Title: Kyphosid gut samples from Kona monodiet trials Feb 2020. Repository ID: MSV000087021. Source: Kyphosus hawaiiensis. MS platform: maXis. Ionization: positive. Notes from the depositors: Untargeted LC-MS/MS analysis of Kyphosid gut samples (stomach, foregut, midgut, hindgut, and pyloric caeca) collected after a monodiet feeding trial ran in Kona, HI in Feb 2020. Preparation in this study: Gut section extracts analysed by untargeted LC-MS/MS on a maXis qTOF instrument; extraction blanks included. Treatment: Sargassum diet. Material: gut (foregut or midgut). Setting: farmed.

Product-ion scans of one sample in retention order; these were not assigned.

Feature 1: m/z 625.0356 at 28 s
  m/z (Th)     height
  477.9890          5
  540.0060         12
  558.0172          4
  622.0291        100
  623.0320         18

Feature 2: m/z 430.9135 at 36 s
  m/z (Th)     height
   90.9677         82
  158.9590        100
  164.9157         16
  226.9490         46
  232.9057          6
  363.0330         15

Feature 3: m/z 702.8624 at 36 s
  m/z (Th)     height
   90.9675          7
  150.0079          5
  158.9590         29
  164.0247          3
  226.9490        100
  227.9532          4
  294.9383          6
  300.8951          3
  362.9245         16
  363.0334         10
  430.9137          5
  452.9995          3

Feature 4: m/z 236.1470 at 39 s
  m/z (Th)     height
   75.0337          1
   85.0196          1
   87.0347          2
  100.1037         11
  103.0312          1
  129.0486          1
  144.0963         21
  145.0991          1
  169.9810          1
  177.0711          1
  236.1469        100

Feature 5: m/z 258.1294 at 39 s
  m/z (Th)     height
   86.0870          4
  104.0990          8
  124.9929         11
  140.0632          3
  155.0628        100
  156.0654          6
  171.0586         14
  184.0709          7
  191.0368          8
  191.0717          4
  199.9900          7
  214.0033          6

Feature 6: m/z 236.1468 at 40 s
  m/z (Th)     height
   75.0340          2
   85.0189          1
   87.0350          3
  100.1037         11
  103.0307          1
  129.0479          1
  141.0487          1
  144.0960         22
  145.1000          1
  159.0606          1
  177.0711          1
  236.1466        100

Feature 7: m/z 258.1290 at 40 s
  m/z (Th)     height
   86.0873         15
   98.9753          9
  104.0988         36
  105.1038          4
  110.0634          7
  124.9932         45
  126.0587          8
  128.0394          3
  130.0422          5
  138.0868          3
  140.0608          9
  142.0403          3
  154.0457          3
  155.0626        100
  156.0668          6
  166.0556          4
  171.0577         92
  172.0591          4
  184.0698         33
  191.0371          3
  258.1275          5

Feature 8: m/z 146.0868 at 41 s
  m/z (Th)     height
   83.0518          4
   84.0349        100
   84.0713         90
   85.0394          4
   86.0511         65
   87.0350         36
   91.0451          7
  102.0466          3
  111.0478         11
  144.0970          5
  146.0860         13

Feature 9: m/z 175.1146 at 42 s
  m/z (Th)     height
   84.0717         11
   93.0484          3
   97.0674          4
   98.0503          9
  112.0775         14
  114.0464         16
  115.0789          4
  116.0629         53
  130.0905        100
  131.0930          6
  158.0875         17
  175.1144         17

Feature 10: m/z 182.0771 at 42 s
  m/z (Th)     height
   91.0455        100
   92.0489          6
   95.0406         39
  107.0413         19
  109.0578          5
  118.0576          6
  119.0421         57
  120.0455          4
  123.0373         43
  136.0698         49
  137.0726          4
  147.0385          6

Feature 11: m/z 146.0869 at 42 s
  m/z (Th)     height
   84.0349         66
   84.0714        100
   86.0506         29
   87.0348         17
   91.0459          9
  130.0433          3
  130.0789          3
  144.0958          3
  146.0867          5

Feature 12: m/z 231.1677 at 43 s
  m/z (Th)     height
   84.0704         93
   85.0552          8
   86.0860         10
   88.0307          6
  102.0826          7
  110.0151          6
  114.0479          6
  116.0633         34
  125.0634         15
  126.0850         20
  130.0805         66
  131.0821          7
  142.0799         14
  144.1327         10
  150.0484          6
  154.0807          7
  171.0730         10
  172.0921          6
  189.1557         13
  196.0565         46
  229.1523         13
  231.1673        100

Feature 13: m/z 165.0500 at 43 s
  m/z (Th)     height
   77.0282         15
   81.0240          4
   91.0454         31
   95.0400        100
   96.0430          7
  103.0470          8
  105.0387          5
  109.0577          6
  110.0643          3
  119.0422         27
  120.0474          6
  123.0366         34

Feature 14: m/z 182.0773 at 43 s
  m/z (Th)     height
   77.0289          5
   91.0454        100
   92.0489          6
   95.0405         36
  107.0414         16
  109.0570          4
  118.0574          6
  119.0422         51
  120.0466          5
  123.0373         35
  136.0698         46
  137.0719          4
  147.0385          5

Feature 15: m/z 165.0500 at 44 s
  m/z (Th)     height
   77.0287         19
   84.0019          4
   91.0452         35
   92.0495         10
   95.0408        100
   96.0426          6
  102.0420          5
  103.0420          6
  105.0373         14
  119.0422         43
  120.0466          7
  123.0372         42

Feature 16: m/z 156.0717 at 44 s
  m/z (Th)     height
   81.0341         12
   82.0433         18
   83.0507         39
   93.0364         40
   94.0394          4
   95.0517          8
  110.0637        100
  111.0669          5

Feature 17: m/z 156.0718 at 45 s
  m/z (Th)     height
   81.0352         12
   82.0430         15
   83.0512         43
   93.0360         32
   95.0515         12
  110.0635        100
  111.0675          4

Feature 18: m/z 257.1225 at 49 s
  m/z (Th)     height
   83.0490         10
   93.0381         10
  110.0637        100
  122.0633          5
  156.0736         15

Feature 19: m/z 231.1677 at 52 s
  m/z (Th)     height
   84.0713         64
   85.0560         14
   85.0753          5
   86.0869          5
   88.0284          6
  100.9590         10
  110.0163          6
  110.0634          5
  110.0895          6
  113.0494          6
  116.0639         14
  125.0650         21
  126.0855         13
  130.0801         63
  131.0827          7
  144.1331         11
  171.0712         12
  172.0921         10
  189.1553          8
  196.0567         37
  197.0582          6
  231.1675        100

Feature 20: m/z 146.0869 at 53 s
  m/z (Th)     height
   84.0365          4
   84.0715         49
   86.0507        100
   87.0354         33
   87.0545          5
   88.0372          6
  111.0479         13
  146.0875         21

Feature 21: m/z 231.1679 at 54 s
  m/z (Th)     height
   84.0337          8
   84.0713         34
   86.0879          9
   88.0299         27
  110.0160         13
  110.0629         16
  112.0438         23
  113.0445         15
  114.0473          8
  116.0632        100
  125.0642         60
  126.0842          9
  130.0794         15
  142.0809         57
  150.0504         12
  162.9626          8
  171.0730         38
  175.1162          8
  196.0564         97
  197.0602         11
  229.1529         39
  231.1682         27

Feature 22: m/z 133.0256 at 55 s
  m/z (Th)     height
   86.0872        100
   87.0163          5
   87.0911          8
   91.0454         67
  107.0411         29
  110.0641          8
  117.0501          6
  118.0569          5
  119.0423          6

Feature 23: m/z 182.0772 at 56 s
  m/z (Th)     height
   77.0287          4
   91.0454        100
   92.0488          6
   95.0406         38
  107.0415         17
  109.0571          4
  118.0579          6
  119.0421         53
  120.0461          4
  123.0372         38
  136.0697         46
  137.0730          4
  147.0381          5

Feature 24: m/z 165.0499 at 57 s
  m/z (Th)     height
   77.0288         21
   91.0453         40
   92.0499          6
   94.0326          3
   95.0403        100
   96.0442          5
  103.0464          8
  105.0371         11
  119.0422         42
  120.0471          9
  123.0372         43
  124.0409          4

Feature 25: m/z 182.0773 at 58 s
  m/z (Th)     height
   77.0284          5
   91.0454        100
   92.0488          6
   95.0406         38
  107.0414         17
  109.0568          4
  118.0581          5
  119.0422         50
  120.0456          4
  123.0373         36
  136.0696         44
  137.0734          3
  147.0383          5

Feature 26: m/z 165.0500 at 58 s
  m/z (Th)     height
   77.0293         24
   91.0455         48
   92.0489          5
   95.0406        100
   96.0435          5
  103.0457          8
  105.0364          8
  109.0563          3
  119.0423         37
  120.0480          4
  123.0375         40

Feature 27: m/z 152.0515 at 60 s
  m/z (Th)     height
   80.0145          5
   82.0300          4
   92.9990          4
  107.0279          8
  110.0271         28
  128.0383          5
  134.0402          4
  135.0238        100
  136.0273          7
  152.0515         31

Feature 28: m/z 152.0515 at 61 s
  m/z (Th)     height
   92.9998          5
  107.0269          6
  110.0277         35
  111.0290          3
  128.0387          6
  135.0242        100
  136.0270          6
  152.0513         25

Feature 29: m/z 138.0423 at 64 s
  m/z (Th)     height
   82.0307         20
   92.0153         12
   92.9997          4
   94.0317         26
  110.0276        100
  111.0288          5
  119.0283         90
  120.0099          7
  120.0324          6
  136.0564          5
  138.0421          8

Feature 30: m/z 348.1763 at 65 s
  m/z (Th)     height
   84.0346         40
   86.0872        100
   88.0300         29
  102.0485         22
  106.0432          9
  118.0791         10
  121.0566          9
  129.0598         52
  136.0550         50
  143.0377         13
  152.0518         14
  152.1012         14
  167.0388         10
  170.1125         25
  185.0521         36
  187.1031         16
  187.1411         28
  197.1253         84
  201.1200         10
  215.1365        100
  217.0789         13
  219.1300          9
